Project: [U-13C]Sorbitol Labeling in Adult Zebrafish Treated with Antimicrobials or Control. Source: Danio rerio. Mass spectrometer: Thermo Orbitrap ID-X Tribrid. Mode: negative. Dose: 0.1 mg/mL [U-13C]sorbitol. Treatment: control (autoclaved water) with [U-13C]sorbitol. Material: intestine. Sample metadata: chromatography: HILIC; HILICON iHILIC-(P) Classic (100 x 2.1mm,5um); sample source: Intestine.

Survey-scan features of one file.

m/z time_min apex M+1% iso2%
203.046 8.31 4.2e3 - -
415.106 8.32 1.5e4 17 -
185.009 8.32 9.8e3 9 11
280.031 8.32 5.4e3 - -
232.046 8.32 5.4e3 - -
83.025 8.32 3.8e3 - -
248.042 8.33 1.5e5 - -
125.011 8.33 5.0e4 - -
154.018 8.33 1.9e4 - -
328.071 8.34 1.1e4 11 -
103.041 8.34 6.9e3 - -
127.897 8.34 6.6e3 - -
185.011 8.34 5.1e3 - -
167.023 8.35 6.7e3 - -
383.115 8.35 4.6e3 16 -
125.007 8.37 4.2e4 - -
126.011 8.38 7.3e4 - -
88.041 8.38 5.1e3 - -
99.009 8.39 9.4e3 - -
249.013 8.39 7.8e3 - -
106.981 8.40 6.6e3 - -
249.015 8.42 1.7e4 - -
116.072 8.43 6.7e3 - -
106.981 8.43 5.7e3 - -
126.000 8.43 4.5e3 - -
125.007 8.43 1.0e5 - -
206.012 8.43 1.1e4 - -
250.025 8.44 5.0e4 17 9
624.067 8.44 2.2e4 15 19
150.023 8.44 1.7e4 - -
173.424 8.44 5.2e3 - -
128.007 8.44 4.1e3 - -
124.421 8.44 3.7e3 - -
253.014 8.44 3.7e3 - -
128.009 8.45 4.0e3 - -
499.053 8.46 1.5e5 8 15
125.005 8.46 3.0e4 - -
271.004 8.46 2.1e4 - -
81.953 8.46 1.0e4 - -
374.037 8.46 9.9e3 - -
